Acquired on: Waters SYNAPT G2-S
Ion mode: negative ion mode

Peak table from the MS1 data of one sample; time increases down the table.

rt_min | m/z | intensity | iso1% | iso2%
8.35 | 492.257 | 2.2e2 | - | -
8.37 | 543.166 | 5.8e2 | - | -
8.37 | 291.162 | 2.1e2 | - | -
8.37 | 256.237 | 2.0e2 | - | -
8.39 | 384.934 | 8.6e2 | - | -
8.39 | 336.855 | 4.1e2 | - | -
8.39 | 238.930 | 3.0e2 | - | -
8.39 | 381.231 | 2.8e2 | - | -
8.39 | 175.960 | 1.9e2 | - | -
8.39 | 213.149 | 1.5e2 | - | -
8.41 | 193.086 | 5.7e2 | - | -
8.41 | 527.258 | 5.6e2 | - | -
8.42 | 588.896 | 3.5e2 | - | -
8.42 | 322.214 | 3.4e2 | - | -
8.42 | 437.220 | 3.3e2 | - | -
8.42 | 246.886 | 2.2e2 | - | -
8.42 | 89.025 | 1.6e2 | - | -
8.45 | 435.204 | 5.4e2 | - | -
8.45 | 254.852 | 2.1e2 | - | -
8.45 | 533.224 | 2.0e2 | - | -
8.47 | 354.180 | 3.0e2 | - | -
8.47 | 397.226 | 1.9e2 | - | -
8.47 | 351.181 | 1.8e2 | - | -
8.49 | 452.921 | 6.8e2 | - | -
8.49 | 196.904 | 5.4e2 | - | -
8.49 | 343.156 | 4.7e2 | - | -
8.49 | 337.206 | 4.1e2 | - | -
8.49 | 482.296 | 3.3e2 | - | -
8.49 | 507.203 | 3.0e2 | - | -
8.49 | 284.266 | 2.2e2 | - | -
8.49 | 164.927 | 1.6e2 | - | -
8.50 | 177.901 | 8.0e2 | - | -
8.50 | 272.884 | 4.6e2 | - | -
8.50 | 192.910 | 2.5e2 | - | -
8.50 | 446.904 | 2.4e2 | - | -
8.50 | 400.830 | 1.6e2 | - | -
8.52 | 442.894 | 2.1e2 | - | -
8.54 | 449.252 | 8.2e2 | - | -
8.54 | 546.833 | 8.0e2 | - | -
8.54 | 306.918 | 2.5e2 | - | -
8.54 | 472.829 | 2.5e2 | - | -
8.54 | 325.148 | 2.4e2 | - | -
8.54 | 572.758 | 1.8e2 | - | -
8.55 | 221.154 | 8.6e2 | - | -
8.55 | 341.179 | 8.0e2 | 22 | -
8.55 | 361.164 | 8.0e2 | - | -
8.55 | 471.232 | 7.4e2 | - | -
8.55 | 433.093 | 4.0e2 | - | -
8.55 | 118.933 | 3.4e2 | - | -
8.55 | 246.073 | 1.9e2 | - | -
8.55 | 683.162 | 1.8e2 | - | -
8.55 | 104.954 | 1.5e2 | - | -
8.57 | 257.176 | 7.9e2 | - | -
8.57 | 311.132 | 6.1e2 | - | -
8.57 | 251.048 | 3.2e2 | - | -
8.57 | 419.121 | 2.7e2 | - | -
8.57 | 537.241 | 2.0e2 | - | -
8.57 | 362.780 | 1.8e2 | - | -
8.57 | 150.916 | 1.6e2 | - | -
8.57 | 399.217 | 1.6e2 | - | -
8.59 | 263.132 | 7.3e2 | - | -
8.59 | 276.172 | 5.4e2 | - | -
8.59 | 347.221 | 3.6e2 | - | -
8.59 | 306.824 | 2.7e2 | - | -
8.59 | 253.129 | 1.9e2 | - | -
8.59 | 616.185 | 1.7e2 | - | -
8.61 | 520.909 | 4.8e2 | - | -
8.61 | 369.797 | 3.2e2 | - | -
8.61 | 172.886 | 2.8e2 | - | -
8.61 | 298.942 | 2.4e2 | - | -
8.61 | 238.931 | 2.4e2 | - | -
8.61 | 196.026 | 2.1e2 | - | -
8.61 | 319.121 | 1.9e2 | - | -
8.61 | 340.800 | 1.8e2 | - | -
8.61 | 178.050 | 1.7e2 | - | -
8.61 | 344.874 | 1.4e2 | - | -
8.63 | 351.219 | 2.2e2 | - | -
8.65 | 289.617 | 6.3e2 | - | -
8.65 | 436.784 | 5.2e2 | - | -
8.65 | 469.070 | 3.0e2 | - | -
8.65 | 343.156 | 2.7e2 | - | -
8.65 | 282.121 | 2.4e2 | - | -
8.65 | 277.166 | 1.7e2 | - | -
8.65 | 264.134 | 1.4e2 | - | -
8.67 | 200.881 | 8.5e2 | - | -
8.67 | 102.957 | 3.1e2 | - | -
8.67 | 332.843 | 3.1e2 | - | -
8.67 | 682.805 | 2.5e2 | - | -
8.67 | 326.185 | 2.2e2 | - | -
8.67 | 299.109 | 2.2e2 | - | -
8.67 | 294.795 | 2.1e2 | - | -
8.67 | 429.075 | 1.9e2 | - | -
8.67 | 612.248 | 1.5e2 | - | -
8.69 | 352.857 | 1.9e2 | - | -
8.69 | 266.853 | 1.6e2 | - | -
8.70 | 343.296 | 6.0e2 | - | -
8.70 | 614.819 | 4.1e2 | - | -
8.70 | 397.139 | 3.6e2 | - | -
8.70 | 272.890 | 2.8e2 | - | -
8.74 | 311.168 | 7.2e2 | 25 | -
8.74 | 655.116 | 7.1e2 | - | -
8.74 | 267.079 | 4.1e2 | - | -
8.74 | 395.245 | 3.3e2 | - | -
8.74 | 381.229 | 2.8e2 | - | -
8.74 | 101.925 | 2.5e2 | - | -
8.74 | 609.157 | 2.2e2 | - | -
8.75 | 117.176 | 1.7e2 | - | -
8.77 | 404.842 | 4.7e2 | - | -
8.77 | 238.835 | 4.4e2 | - | -
8.77 | 288.112 | 4.2e2 | - | -
8.77 | 209.080 | 2.3e2 | - | -
8.77 | 162.893 | 2.1e2 | - | -
8.77 | 344.876 | 1.4e2 | - | -
8.79 | 437.227 | 8.6e2 | - | -
8.79 | 537.238 | 3.5e2 | - | -
8.79 | 295.137 | 2.6e2 | - | -
8.82 | 368.796 | 7.9e2 | 40 | -
8.82 | 283.137 | 4.2e2 | - | -
8.82 | 294.601 | 3.7e2 | - | -
8.82 | 138.910 | 2.9e2 | - | -
8.82 | 276.888 | 2.1e2 | - | -
8.83 | 257.846 | 8.6e2 | - | -
8.83 | 275.885 | 4.6e2 | - | -
8.85 | 503.263 | 8.2e2 | - | -
8.85 | 264.856 | 4.1e2 | - | -
8.85 | 540.815 | 1.8e2 | - | -
8.87 | 331.113 | 7.7e2 | - | -
8.87 | 118.933 | 4.6e2 | - | -
8.87 | 346.814 | 3.0e2 | - | -
8.87 | 301.809 | 2.9e2 | - | -
8.87 | 178.902 | 2.6e2 | - | -
8.87 | 89.024 | 2.3e2 | - | -
8.87 | 338.760 | 2.1e2 | - | -
8.87 | 323.187 | 1.6e2 | - | -
8.89 | 258.085 | 4.9e2 | 43 | -
8.89 | 611.240 | 4.4e2 | - | -
8.89 | 258.844 | 4.2e2 | - | -
8.89 | 343.874 | 3.7e2 | - | -
8.89 | 405.263 | 3.4e2 | - | -
8.89 | 333.113 | 2.8e2 | - | -
8.89 | 447.075 | 2.3e2 | - | -
8.89 | 174.864 | 1.9e2 | - | -
8.90 | 289.619 | 7.1e2 | - | -
8.90 | 504.771 | 4.0e2 | - | -
8.90 | 750.792 | 2.2e2 | - | -
8.90 | 572.757 | 1.8e2 | - | -
8.92 | 355.194 | 8.0e2 | 26 | -
8.92 | 258.849 | 2.4e2 | - | -
8.92 | 199.171 | 2.4e2 | - | -
8.92 | 295.177 | 2.3e2 | - | -
8.92 | 160.893 | 2.2e2 | - | -
8.92 | 411.860 | 1.9e2 | - | -
8.94 | 207.898 | 3.6e2 | - | -
8.94 | 254.851 | 3.3e2 | - | -
8.94 | 363.144 | 2.3e2 | - | -
8.94 | 256.235 | 1.4e2 | - | -
8.95 | 478.846 | 7.0e2 | - | -
8.95 | 517.277 | 6.9e2 | - | -
8.95 | 187.097 | 2.4e2 | - | -
8.95 | 282.123 | 2.4e2 | - | -
8.95 | 585.234 | 1.8e2 | - | -
8.95 | 178.051 | 1.4e2 | - | -
8.97 | 395.245 | 2.8e2 | - | -
8.97 | 291.163 | 2.7e2 | - | -
8.97 | 472.830 | 2.5e2 | - | -
9.00 | 457.257 | 8.0e2 | - | -
9.00 | 134.895 | 3.3e2 | - | -
9.00 | 323.205 | 2.0e2 | - | -
9.00 | 338.208 | 1.6e2 | - | -
9.00 | 469.284 | 1.5e2 | - | -
9.02 | 331.115 | 5.2e2 | - | -
9.02 | 280.115 | 3.4e2 | - | -
9.02 | 482.294 | 3.3e2 | - | -
9.02 | 209.079 | 3.1e2 | - | -
9.02 | 401.120 | 2.6e2 | - | -
9.02 | 468.815 | 2.1e2 | - | -
9.02 | 377.159 | 1.6e2 | - | -
9.03 | 563.018 | 2.6e2 | - | -
9.03 | 340.202 | 1.3e2 | - | -
9.05 | 469.108 | 5.7e2 | - | -
9.05 | 272.883 | 3.9e2 | - | -
9.05 | 477.270 | 1.9e2 | - | -
9.07 | 323.105 | 6.4e2 | - | -
9.07 | 537.095 | 4.4e2 | - | -
9.07 | 325.147 | 3.1e2 | - | -
9.07 | 403.070 | 2.8e2 | - | -
9.07 | 367.071 | 1.8e2 | - | -
9.07 | 351.182 | 1.5e2 | - | -
9.07 | 298.815 | 1.5e2 | - | -
9.07 | 238.934 | 1.3e2 | - | -
9.09 | 277.147 | 6.2e2 | - | -
9.09 | 379.090 | 4.0e2 | - | -
9.09 | 553.283 | 3.4e2 | - | -
9.09 | 276.884 | 2.3e2 | - | -
9.09 | 355.209 | 1.9e2 | - | -
9.09 | 631.010 | 1.4e2 | - | -
9.10 | 543.258 | 3.8e2 | - | -
9.10 | 177.902 | 3.7e2 | - | -
9.10 | 541.038 | 1.7e2 | - | -
9.12 | 171.138 | 3.4e2 | - | -
9.12 | 381.087 | 2.8e2 | - | -
9.12 | 218.852 | 2.8e2 | - | -
9.12 | 605.085 | 2.4e2 | - | -
9.12 | 414.803 | 1.6e2 | - | -
9.14 | 217.854 | 8.0e2 | - | -
9.14 | 268.868 | 6.3e2 | - | -
9.14 | 214.859 | 4.3e2 | - | -
9.14 | 350.124 | 4.2e2 | - | -
9.14 | 323.218 | 3.0e2 | - | -
9.14 | 473.280 | 2.8e2 | - | -
9.14 | 407.058 | 2.1e2 | - | -
9.14 | 480.276 | 1.9e2 | - | -
9.14 | 544.981 | 1.8e2 | - | -
9.15 | 437.220 | 2.4e2 | - | -
9.18 | 546.832 | 4.2e2 | - | -
9.18 | 242.945 | 3.7e2 | - | -
9.18 | 391.285 | 3.5e2 | - | -
9.18 | 97.932 | 2.9e2 | - | -
9.18 | 232.924 | 2.4e2 | - | -
9.18 | 209.079 | 2.3e2 | - | -
9.18 | 192.911 | 2.1e2 | - | -
9.18 | 325.103 | 1.6e2 | - | -
9.20 | 282.121 | 2.9e2 | - | -
9.20 | 379.212 | 2.7e2 | - | -
9.20 | 362.781 | 1.9e2 | - | -
9.22 | 196.868 | 1.7e2 | - | -
9.23 | 351.220 | 4.7e2 | - | -
9.23 | 326.187 | 4.1e2 | - | -
9.23 | 471.258 | 3.5e2 | - | -
9.23 | 384.215 | 1.7e2 | - | -
9.23 | 483.295 | 1.6e2 | - | -
9.25 | 299.156 | 4.9e2 | - | -
9.25 | 427.237 | 4.8e2 | - | -
9.25 | 389.197 | 4.6e2 | 26 | -
9.25 | 311.222 | 2.6e2 | - | -
9.25 | 101.924 | 1.8e2 | - | -
9.27 | 400.734 | 2.7e2 | - | -
9.27 | 464.283 | 2.4e2 | - | -
9.27 | 501.113 | 1.9e2 | - | -
9.29 | 337.205 | 7.2e2 | 24 | -
9.29 | 348.128 | 1.8e2 | - | -
9.29 | 400.830 | 1.7e2 | - | -
9.29 | 327.184 | 1.5e2 | - | -
9.30 | 272.889 | 2.6e2 | - | -
9.30 | 305.195 | 2.3e2 | - | -
9.30 | 241.181 | 2.2e2 | - | -
9.30 | 682.806 | 1.9e2 | - | -
9.30 | 679.223 | 1.7e2 | - | -
9.32 | 403.249 | 7.8e2 | - | -
9.32 | 437.069 | 6.7e2 | 34 | -
9.32 | 288.115 | 3.4e2 | - | -
9.32 | 393.105 | 3.1e2 | - | -
9.32 | 246.074 | 2.4e2 | - | -
9.32 | 615.181 | 1.8e2 | - | -
9.34 | 285.206 | 7.6e2 | - | -
9.34 | 543.256 | 3.6e2 | - | -
9.34 | 395.102 | 3.5e2 | - | -
9.34 | 308.197 | 2.5e2 | - | -
9.34 | 349.204 | 2.3e2 | - | -
9.37 | 501.131 | 7.2e2 | - | -
9.37 | 321.173 | 6.9e2 | - | -
9.37 | 299.146 | 6.6e2 | - | -
9.37 | 323.205 | 3.1e2 | - | -
9.37 | 395.243 | 2.7e2 | - | -
9.37 | 461.126 | 2.7e2 | - | -
9.37 | 413.115 | 2.7e2 | - | -
9.37 | 326.189 | 1.9e2 | - | -
9.37 | 172.958 | 1.7e2 | - | -
9.38 | 258.844 | 2.7e2 | - | -
9.38 | 192.911 | 1.9e2 | - | -
9.38 | 276.886 | 1.6e2 | - | -
9.40 | 377.160 | 4.8e2 | - | -
9.42 | 449.091 | 4.2e2 | - | -
9.42 | 397.077 | 3.1e2 | - | -
9.42 | 409.096 | 1.3e2 | - | -
9.43 | 361.198 | 3.5e2 | - | -
9.43 | 419.078 | 2.9e2 | - | -
9.43 | 343.248 | 2.8e2 | - | -
9.43 | 257.854 | 1.8e2 | - | -
9.43 | 101.932 | 1.4e2 | - | -
9.45 | 275.199 | 3.3e2 | - | -
9.45 | 378.754 | 2.1e2 | - | -
9.47 | 347.150 | 4.5e2 | - | -
9.47 | 454.286 | 2.5e2 | - | -
9.47 | 572.758 | 1.8e2 | - | -
9.47 | 309.206 | 1.6e2 | - | -
9.49 | 373.165 | 2.4e2 | - | -
9.50 | 443.348 | 6.8e2 | 18 | -
9.50 | 196.025 | 2.4e2 | - | -
9.52 | 419.083 | 4.3e2 | - | -
9.52 | 421.190 | 3.4e2 | - | -
9.52 | 600.226 | 2.7e2 | - | -
9.52 | 294.830 | 2.1e2 | - | -
9.52 | 383.212 | 1.9e2 | - | -
9.52 | 483.303 | 1.4e2 | - | -
9.55 | 503.263 | 5.1e2 | - | -
9.55 | 369.243 | 4.5e2 | - | -
9.55 | 171.139 | 4.2e2 | - | -
9.55 | 437.229 | 3.1e2 | - | -
9.55 | 407.119 | 2.0e2 | - | -
9.55 | 144.923 | 1.9e2 | - | -
9.55 | 319.192 | 1.7e2 | - | -
9.55 | 284.268 | 1.7e2 | - | -
9.55 | 416.087 | 1.4e2 | - | -
9.55 | 166.063 | 1.4e2 | - | -
9.57 | 381.231 | 6.5e2 | - | -
9.57 | 168.989 | 5.8e2 | - | -
9.57 | 375.093 | 2.9e2 | - | -
9.57 | 184.916 | 2.8e2 | - | -
9.57 | 379.089 | 1.5e2 | - | -
9.58 | 421.185 | 4.6e2 | - | -
9.58 | 282.123 | 2.9e2 | - | -
9.58 | 585.235 | 1.9e2 | - | -
9.58 | 383.208 | 1.7e2 | - | -
9.60 | 362.145 | 2.4e2 | - | -
9.60 | 346.814 | 2.4e2 | - | -
9.60 | 248.079 | 2.3e2 | - | -
9.60 | 409.119 | 1.9e2 | - | -
9.62 | 304.203 | 6.6e2 | - | -
9.62 | 271.228 | 5.0e2 | - | -
9.62 | 288.112 | 3.5e2 | - | -
9.63 | 415.086 | 4.7e2 | - | -
9.63 | 338.761 | 2.9e2 | - | -
9.63 | 101.925 | 2.3e2 | - | -
9.63 | 400.831 | 1.4e2 | - | -
9.65 | 343.155 | 8.5e2 | - | -
9.65 | 174.865 | 1.6e2 | - | -
9.67 | 425.256 | 5.8e2 | - | -
9.67 | 573.329 | 4.6e2 | - | -
9.67 | 464.281 | 2.1e2 | - | -
9.67 | 588.896 | 2.0e2 | - | -
9.69 | 258.086 | 5.3e2 | - | -
9.69 | 546.833 | 3.7e2 | - | -
9.69 | 200.851 | 3.0e2 | - | -
9.69 | 543.252 | 2.9e2 | - | -
9.70 | 239.068 | 3.6e2 | - | -
9.70 | 369.126 | 3.3e2 | - | -
9.70 | 371.185 | 2.7e2 | - | -
9.70 | 407.123 | 2.6e2 | - | -
9.70 | 200.857 | 2.3e2 | - | -
9.73 | 529.301 | 4.1e2 | 54 | -
9.73 | 412.094 | 3.5e2 | - | -
9.73 | 455.181 | 2.6e2 | - | -
9.73 | 466.298 | 2.4e2 | - | -
9.73 | 344.875 | 1.5e2 | - | -
9.73 | 291.162 | 1.5e2 | - | -
9.73 | 609.042 | 1.5e2 | - | -
9.75 | 100.926 | 5.1e2 | - | -
9.75 | 400.735 | 3.1e2 | - | -
9.75 | 399.223 | 2.8e2 | - | -
9.75 | 209.080 | 2.2e2 | - | -
9.75 | 284.267 | 2.1e2 | - | -
9.77 | 447.141 | 3.2e2 | - | -
9.77 | 371.189 | 2.5e2 | - | -
9.77 | 222.840 | 2.5e2 | - | -
9.77 | 97.932 | 2.4e2 | - | -
9.77 | 277.149 | 2.2e2 | - | -
9.77 | 294.829 | 2.0e2 | - | -
9.77 | 301.808 | 1.6e2 | - | -
9.78 | 351.221 | 7.8e2 | - | -
9.78 | 398.232 | 2.8e2 | - | -
9.78 | 539.161 | 1.8e2 | - | -
9.80 | 277.182 | 4.3e2 | - | -
9.80 | 515.129 | 3.2e2 | - | -
9.80 | 258.846 | 2.6e2 | - | -
9.80 | 583.117 | 2.5e2 | - | -
9.80 | 513.307 | 2.1e2 | - | -
9.80 | 319.193 | 1.8e2 | - | -
9.80 | 536.804 | 1.4e2 | - | -
9.83 | 270.208 | 4.3e2 | - | -
9.83 | 150.916 | 2.4e2 | - | -
9.83 | 154.948 | 2.3e2 | - | -
9.83 | 567.179 | 1.9e2 | - | -
9.83 | 196.871 | 1.6e2 | - | -
9.83 | 456.187 | 1.3e2 | - | -
9.85 | 395.151 | 4.8e2 | - | -
9.85 | 396.144 | 3.9e2 | - | -
9.85 | 173.082 | 2.1e2 | - | -
9.85 | 419.210 | 1.4e2 | - | -
9.87 | 269.212 | 5.5e2 | - | -
9.87 | 238.836 | 4.6e2 | - | -
9.87 | 584.234 | 3.7e2 | - | -
9.87 | 178.051 | 2.1e2 | - | -
9.87 | 102.957 | 1.9e2 | - | -
9.87 | 258.589 | 1.9e2 | - | -
9.87 | 101.924 | 1.7e2 | - | -
9.89 | 313.175 | 7.0e2 | - | -
9.89 | 478.849 | 2.6e2 | - | -
9.89 | 391.177 | 2.6e2 | - | -
9.89 | 434.094 | 1.9e2 | - | -
9.89 | 232.925 | 1.6e2 | - | -
9.91 | 207.897 | 2.7e2 | - | -
9.91 | 369.122 | 2.4e2 | - | -
9.91 | 750.792 | 1.5e2 | - | -
9.91 | 489.256 | 1.5e2 | - | -
9.93 | 209.079 | 2.1e2 | - | -
9.93 | 856.572 | 2.0e2 | - | -
9.93 | 340.200 | 1.8e2 | - | -
9.95 | 395.245 | 5.7e2 | 40 | -
9.95 | 284.268 | 2.1e2 | - | -
